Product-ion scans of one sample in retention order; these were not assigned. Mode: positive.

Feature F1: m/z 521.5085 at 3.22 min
89.061 15
140.991 10
150.975 18
164.982 11
169.028 17
172.973 18
179.025 12
187.898 15
191.020 14
213.986 16
248.991 10
259.000 19
286.908 11
303.153 10
320.915 15
329.933 10
347.020 9
363.936 19
364.911 14
391.150 12
395.488 16
431.976 15
442.001 15
460.505 13
461.915 18
470.514 15
480.447 12
498.482 43
499.487 14
500.369 11
503.268 10
503.302 33
504.306 12
507.504 100
508.006 31
516.478 18

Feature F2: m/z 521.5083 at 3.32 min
83.024 10
101.058 10
141.103 9
178.885 10
181.036 13
218.972 13
228.913 10
234.932 8
259.139 12
268.933 17
274.887 9
280.939 10
337.211 8
349.204 9
352.743 10
395.023 9
395.484 10
397.179 10
413.854 9
424.851 8
447.044 12
451.987 12
454.925 12
458.284 10
460.852 10
466.867 8
470.495 14
480.982 14
481.072 9
498.495 58
498.993 18
507.495 100
507.832 11
507.990 32
508.517 11
516.514 12

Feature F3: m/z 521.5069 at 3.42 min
151.946 12
159.069 11
172.944 11
184.087 10
229.039 11
229.080 9
262.991 9
267.924 10
288.060 9
320.952 8
341.945 10
342.858 10
347.306 16
351.967 9
360.962 13
361.040 9
362.987 10
409.983 10
417.931 9
424.473 14
442.494 10
450.847 11
451.996 11
453.965 11
454.704 9
472.134 9
476.279 10
482.932 19
498.492 86
498.677 9
498.995 30
499.198 11
507.498 100
508.013 10
508.507 10
519.164 9

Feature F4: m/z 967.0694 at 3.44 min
229.924 29
244.843 13
286.983 17
291.127 16
299.927 12
304.909 12
312.948 15
319.194 14
321.926 15
324.995 16
339.885 16
348.853 19
356.016 17
406.831 12
450.884 24
477.879 12
487.087 11
510.811 13
639.932 11
663.824 13
666.922 15
673.895 13
675.860 13
679.509 14
708.846 12
727.880 11
749.388 12
769.065 14
776.737 12
782.045 19
787.392 14
791.791 12
838.760 11
844.858 18
908.025 14
922.015 100

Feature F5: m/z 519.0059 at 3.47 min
179.026 15
194.923 21
226.901 13
229.072 21
229.925 16
238.957 15
247.090 13
250.942 15
252.875 15
262.982 18
283.821 14
284.905 17
290.922 14
293.029 13
310.898 12
331.203 15
334.985 13
348.980 19
393.049 13
394.987 15
410.444 16
411.065 18
445.819 15
451.495 41
453.108 20
454.925 12
464.998 15
473.975 18
474.961 16
487.122 15
490.871 17
496.021 18
498.490 91
507.500 100
507.986 14
516.525 21

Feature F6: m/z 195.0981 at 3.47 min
84.959 81
113.965 48
115.914 31
124.035 21
133.977 56
135.045 81
135.086 50
138.068 79
139.064 50
162.054 63
177.026 31
188.964 60
195.097 100

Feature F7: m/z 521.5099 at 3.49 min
113.974 17
155.093 15
189.859 20
209.049 23
212.910 18
251.000 18
252.096 15
275.993 18
291.940 13
295.916 18
297.929 13
306.867 14
321.939 19
324.064 14
357.057 17
375.116 17
402.865 15
416.972 14
418.032 14
431.929 12
451.941 14
465.226 19
468.997 25
476.813 17
477.097 13
477.962 17
486.995 23
498.497 28
498.829 12
498.996 19
507.449 14
507.501 100
507.999 14
508.496 28
516.486 12
519.188 15

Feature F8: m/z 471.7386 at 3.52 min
86.097 100
87.099 5
110.072 8
132.103 46
133.105 5
159.094 8
169.077 2
173.131 2
201.121 3
208.032 3
245.188 9
247.195 3
296.152 6
306.123 4
324.144 5
332.218 3
349.650 10
383.189 3
397.182 5
406.681 2
454.196 2
462.738 3
471.741 3

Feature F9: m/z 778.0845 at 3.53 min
91.052 15
205.042 18
212.911 12
249.900 15
300.931 13
305.928 18
321.933 14
323.948 12
362.783 12
378.962 12
414.961 14
437.085 16
451.201 16
458.814 16
458.953 20
459.303 12
461.189 14
480.859 16
499.305 17
512.247 14
530.935 15
590.086 15
618.569 15
631.634 14
632.824 18
638.866 12
641.076 13
667.134 15
676.987 13
678.798 15
689.738 13
693.993 100
694.991 24
736.027 29
776.300 24
778.092 22

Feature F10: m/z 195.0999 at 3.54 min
107.090 19
110.978 13
115.954 16
125.975 15
130.067 11
131.005 22
131.921 13
134.061 15
135.022 15
135.046 14
136.932 20
137.009 14
159.008 15
170.986 16
171.076 6
172.058 23
177.076 14
177.107 18
195.097 100

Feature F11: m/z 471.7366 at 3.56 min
80.948 13
86.098 100
115.967 13
132.102 24
134.965 18
160.095 11
196.968 16
201.005 15
202.117 14
203.028 12
212.896 16
239.962 17
268.065 13
275.108 21
285.001 13
297.150 11
304.821 11
304.940 11
321.977 12
343.842 12
346.073 23
350.164 15
353.895 12
389.922 13
397.205 14
400.965 11
402.893 23
423.322 18
425.241 14
433.282 16
434.077 12
435.341 11
444.040 16
453.171 16
463.223 17
471.735 13

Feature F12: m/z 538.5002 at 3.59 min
150.967 13
224.066 9
233.073 10
243.070 9
244.928 13
255.084 10
265.918 14
274.867 14
294.958 11
297.092 12
302.053 11
322.098 16
325.278 10
332.792 10
337.209 11
372.101 10
386.857 12
389.981 13
393.040 10
413.911 10
441.039 15
442.474 9
445.000 11
454.936 12
473.943 13
476.097 10
476.944 10
490.205 18
498.022 12
498.169 10
498.492 100
498.987 10
500.569 9
507.495 61
519.509 13
520.531 13

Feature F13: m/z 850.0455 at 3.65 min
111.975 4
153.004 4
154.994 7
163.976 5
185.947 8
227.931 12
233.740 4
245.940 9
247.932 6
253.712 4
254.870 4
257.941 5
269.931 5
279.929 5
319.943 8
320.916 5
337.946 4
361.069 4
366.906 5
391.928 8
400.000 4
413.928 4
416.932 4
451.938 5
503.972 4
543.939 5
543.981 4
554.782 5
563.964 5
583.985 4
655.970 11
675.996 13
807.706 4
808.001 100
808.996 25
850.042 13

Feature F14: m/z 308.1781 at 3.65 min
111.990 12
137.088 10
145.004 5
155.065 9
159.966 10
180.022 9
184.955 12
209.046 11
213.970 8
217.076 9
218.872 10
219.086 5
222.958 6
225.113 6
235.127 52
236.148 8
237.032 10
247.069 6
249.114 6
263.117 22
263.990 10
264.127 22
269.056 7
277.211 10
285.163 7
287.040 9
289.022 8
293.040 9
302.165 5
303.115 9
306.247 6
308.176 100

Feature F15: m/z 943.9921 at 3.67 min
141.066 15
184.113 9
204.891 7
226.823 8
242.941 8
246.973 8
278.215 6
294.252 8
341.013 9
355.872 10
358.871 7
398.086 8
419.004 6
424.808 8
466.826 10
501.312 7
520.263 8
570.926 8
585.752 10
602.787 6
613.025 9
658.401 9
697.308 11
743.714 10
745.726 7
759.010 8
774.538 9
775.995 8
778.034 8
800.977 10
810.704 8
812.325 7
813.396 8
902.030 7
904.766 9
943.991 100

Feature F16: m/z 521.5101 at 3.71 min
114.904 8
164.930 11
211.062 8
216.944 6
220.967 12
232.920 7
238.979 9
265.001 10
266.014 8
269.127 6
300.885 10
315.076 7
315.110 8
337.065 9
342.929 9
362.253 7
374.179 8
374.980 9
381.943 7
422.091 10
425.421 11
425.929 7
438.077 13
442.497 7
448.996 8
451.492 19
460.875 9
472.948 12
481.009 9
491.500 8
498.485 57
498.992 16
501.088 11
507.423 10
507.500 100
507.999 14

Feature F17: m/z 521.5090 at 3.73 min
84.009 12
120.084 14
237.104 12
260.890 12
300.072 13
315.180 9
316.927 12
320.904 15
331.200 9
339.932 9
341.885 9
358.894 14
361.186 12
383.049 10
384.405 17
393.912 11
395.988 13
406.917 14
410.047 16
417.764 11
441.042 10
442.494 19
451.493 24
457.005 13
459.935 11
461.221 14
498.498 38
499.177 9
499.493 10
502.099 10
507.495 100
508.005 28
508.493 11
509.499 12
516.501 11
518.994 12

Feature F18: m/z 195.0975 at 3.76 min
95.097 25
128.020 29
135.005 16
135.044 29
136.933 16
164.061 20
170.942 9
173.011 5
177.087 11
177.129 15
189.103 16
195.094 100

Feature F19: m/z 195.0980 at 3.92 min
98.989 65
108.054 85
113.962 50
118.089 63
135.044 65
160.073 83
170.108 43
178.976 74
179.106 67
189.048 100

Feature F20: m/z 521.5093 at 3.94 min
245.941 12
247.942 9
250.168 9
285.877 13
301.897 9
306.002 10
350.857 11
359.034 12
359.255 12
376.882 12
386.898 10
389.093 15
395.485 11
404.473 10
405.490 10
419.306 11
419.969 13
423.991 10
432.962 9
437.026 10
451.488 20
458.987 13
462.962 15
463.883 13
470.501 12
478.897 10
480.785 11
485.931 18
489.882 11
498.262 11
498.493 100
498.998 10
500.001 13
505.505 20
507.495 35
507.999 16

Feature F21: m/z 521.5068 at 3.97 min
168.978 12
249.939 21
273.106 10
277.079 11
302.220 14
315.007 12
316.858 13
321.117 11
335.162 12
368.006 13
383.209 13
391.027 10
395.201 11
400.184 14
412.768 13
419.477 17
429.963 10
430.917 11
440.969 12
442.664 21
451.491 12
470.927 11
476.246 13
479.136 10
490.863 11
495.754 17
498.491 85
499.003 26
499.497 12
499.836 12
501.239 15
502.143 12
507.501 100
508.004 43
517.006 14
519.018 13

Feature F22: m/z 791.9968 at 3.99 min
110.070 23
127.085 7
155.077 7
175.060 7
183.077 10
191.099 8
224.121 8
225.098 16
235.087 9
238.163 9
241.108 7
243.132 7
263.105 6
263.138 17
277.143 8
306.184 7
310.140 7
311.142 11
332.128 9
343.205 7
350.148 8
422.198 6
495.193 7
538.733 9
577.268 20
577.772 7
609.649 7
675.250 7
692.811 7
723.711 7
754.400 9
763.150 9
770.741 9
771.096 7
790.253 8
791.998 100

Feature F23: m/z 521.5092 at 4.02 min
95.015 15
96.012 14
162.023 16
209.927 14
211.941 10
232.967 13
239.969 15
246.848 13
247.938 15
270.943 10
295.970 12
320.929 10
342.734 11
366.955 12
369.160 14
377.129 10
395.488 21
405.177 11
412.832 12
417.874 11
420.184 13
426.975 11
429.995 12
433.102 14
434.974 12
439.868 14
445.986 11
450.498 16
451.080 20
451.475 20
458.212 14
466.252 11
491.937 11
498.719 15
507.499 100
507.994 28

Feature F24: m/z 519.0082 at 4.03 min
95.008 8
99.988 10
175.035 8
177.014 9
192.952 9
196.907 9
232.968 8
248.946 6
278.975 7
284.916 6
297.133 8
304.929 9
307.979 9
312.877 8
312.970 7
314.792 6
325.035 8
348.889 8
349.984 7
369.232 6
386.454 11
399.775 6
404.498 9
418.508 8
426.664 9
450.879 11
451.495 13
460.395 13
480.904 7
482.852 6
489.502 7
498.499 26
499.510 9
507.499 100
508.002 8
508.486 7

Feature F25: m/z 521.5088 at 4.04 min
160.989 12
193.012 12
200.960 16
229.928 10
230.945 12
250.925 11
287.038 12
311.016 12
311.054 11
321.924 10
330.900 10
331.216 15
340.976 11
354.846 12
375.936 13
387.897 12
395.477 15
400.014 12
400.947 20
414.807 11
442.493 14
458.797 12
460.851 13
460.933 11
466.492 10
477.087 12
480.486 11
495.164 11
498.450 11
498.498 17
498.992 18
507.496 100
507.676 14
508.005 15
509.925 12
510.011 12

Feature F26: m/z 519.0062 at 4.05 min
194.928 14
195.103 11
202.924 12
202.954 11
216.993 14
221.000 14
229.919 13
233.076 17
259.936 11
262.913 11
267.088 13
290.985 15
316.025 18
337.020 15
373.162 12
380.964 18
391.409 15
416.981 14
420.868 21
444.804 26
451.480 12
451.966 12
457.976 16
471.043 11
481.196 12
483.799 14
497.060 12
498.494 27
498.703 22
498.989 21
501.651 14
503.294 14
507.497 100
507.705 14
507.984 29
516.992 16

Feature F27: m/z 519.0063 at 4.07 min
126.995 15
138.981 13
218.882 10
225.040 12
241.107 11
248.965 14
256.967 11
300.945 10
321.022 10
323.862 15
340.100 10
340.926 11
353.908 12
354.765 10
355.132 10
359.893 11
364.863 10
364.993 11
366.829 11
389.033 13
389.385 13
422.256 13
423.180 10
431.947 11
433.064 10
433.967 15
438.042 12
441.946 12
485.008 14
498.494 64
498.702 11
499.003 25
501.063 11
507.501 100
510.003 10
516.503 17

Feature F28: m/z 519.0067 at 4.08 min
194.120 15
195.117 13
199.019 18
212.906 12
233.075 12
250.829 10
257.193 11
271.996 15
286.928 18
319.127 15
332.981 12
343.190 37
344.136 12
344.188 12
348.981 12
411.009 12
415.070 14
420.964 13
421.883 18
422.909 17
427.012 17
434.257 12
441.989 18
443.170 13
444.505 13
451.493 21
456.813 12
457.169 14
462.787 11
474.924 14
480.466 11
498.494 72
507.420 13
507.497 100
508.001 13
516.508 22

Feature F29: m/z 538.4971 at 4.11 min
83.084 17
118.998 16
173.966 13
206.091 18
210.885 15
229.921 16
231.961 17
287.035 15
300.994 14
320.827 14
338.904 14
339.189 13
349.009 17
350.962 13
361.014 19
364.042 18
371.174 17
393.094 17
395.486 14
420.908 17
428.855 14
440.058 23
454.919 18
463.483 15
465.993 15
472.666 20
473.994 17
480.805 22
484.039 19
498.512 53
499.485 22
500.793 15
507.494 100
507.999 25
508.064 13
516.866 15

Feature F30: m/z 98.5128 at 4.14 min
76.019 17
85.026 20
87.006 77
88.001 15
88.025 11
96.009 100
97.010 15

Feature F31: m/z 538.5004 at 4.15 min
84.960 9
95.009 18
135.008 13
150.970 13
169.040 10
171.113 15
188.983 10
214.943 15
228.904 13
240.923 12
246.927 8
247.050 12
250.981 9
259.851 10
263.024 8
270.909 8
276.858 8
320.114 11
321.904 16
331.225 10
350.953 14
365.416 13
399.059 8
401.938 10
410.963 10
421.150 8
425.234 11
442.995 11
447.130 9
451.495 18
454.929 34
498.490 53
498.992 21
507.497 100
516.497 23
520.013 12

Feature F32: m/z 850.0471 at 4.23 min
124.036 3
153.006 3
155.002 2
161.039 4
175.991 9
215.972 5
222.971 2
227.926 11
236.956 2
247.937 7
299.926 3
319.906 2
320.922 5
322.931 3
327.808 2
333.984 2
409.951 3
417.857 2
431.938 2
432.844 2
480.018 3
504.079 2
525.730 2
538.812 3
563.977 3
583.992 3
584.958 2
675.993 4
678.009 3
749.897 2
755.116 3
808.002 100
809.009 12
810.010 4
818.870 3
850.040 9

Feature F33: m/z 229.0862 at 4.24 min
84.960 66
105.036 66
109.066 57
109.104 66
113.100 100
121.057 85
141.956 60
145.932 23
151.039 70
153.133 81
158.022 64
167.990 98
170.091 81
179.042 45
181.857 55
181.954 74
182.917 55
186.961 64
187.959 72
188.968 68
191.960 74
195.172 64
210.100 51
211.064 70
217.076 62

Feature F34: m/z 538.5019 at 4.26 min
117.960 13
133.967 11
215.147 12
217.083 11
217.977 17
230.897 15
250.996 17
266.762 19
273.044 17
286.964 13
302.966 17
303.010 12
309.080 12
311.030 13
312.877 13
312.964 13
321.009 12
355.090 15
355.413 20
389.122 13
418.851 12
419.245 15
424.489 15
433.954 13
438.035 12
451.481 17
453.081 15
454.996 15
477.269 14
494.013 13
497.988 11
498.498 100
501.394 15
507.443 16
507.497 73
508.001 20

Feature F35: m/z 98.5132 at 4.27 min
78.000 17
80.976 17
86.008 16
87.005 95
88.026 20
94.028 19
96.012 100

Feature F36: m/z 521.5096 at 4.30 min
175.993 18
184.932 14
186.993 12
227.064 17
234.964 15
238.958 15
266.924 14
285.111 12
319.936 19
326.223 16
335.954 11
349.038 14
364.944 12
376.910 11
403.897 11
412.002 12
424.476 13
426.509 14
427.950 11
428.765 11
429.080 13
432.977 14
442.485 14
443.135 18
444.998 12
451.487 20
452.010 17
458.899 15
459.840 11
462.915 15
480.804 11
498.497 89
507.501 100
508.003 49
509.513 19
516.479 21

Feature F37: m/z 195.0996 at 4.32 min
77.043 25
80.994 40
107.050 18
113.939 28
123.113 31
125.061 28
131.980 31
134.964 46
135.046 79
138.070 52
139.064 27
139.113 23
152.972 33
153.019 18
159.022 44
169.968 37
170.981 43
176.107 10
195.097 100

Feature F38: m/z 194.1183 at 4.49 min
87.044 5
89.067 8
92.025 12
98.988 13
134.958 8
135.042 25
135.065 9
136.046 8
137.089 12
151.162 18
151.957 9
152.949 11
152.974 6
155.152 5
156.958 10
163.036 8
165.052 3
166.865 9
181.057 11
194.122 100

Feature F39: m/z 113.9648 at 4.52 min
85.066 8
90.946 5
90.959 10
92.017 20
97.064 11
100.030 8
100.943 16
113.964 100

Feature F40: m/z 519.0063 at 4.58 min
85.030 10
95.017 12
109.105 8
123.044 11
133.087 11
137.031 14
163.017 9
164.918 8
229.072 12
236.899 9
249.898 9
273.098 10
283.962 8
305.130 9
349.989 14
351.341 9
361.968 12
370.921 10
383.955 10
386.007 13
386.958 8
404.486 11
427.947 12
428.664 8
433.232 10
438.964 10
439.027 9
441.984 9
451.486 13
454.939 9
458.752 10
496.919 11
498.481 25
498.508 23
501.356 10
507.500 100

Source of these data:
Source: Homo sapiens
Acquired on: maXis 4G
Preparation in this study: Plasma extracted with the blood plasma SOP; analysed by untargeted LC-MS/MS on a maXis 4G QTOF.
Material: blood plasma
Clinical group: healthy
Data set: Nobel twin study blood plasma
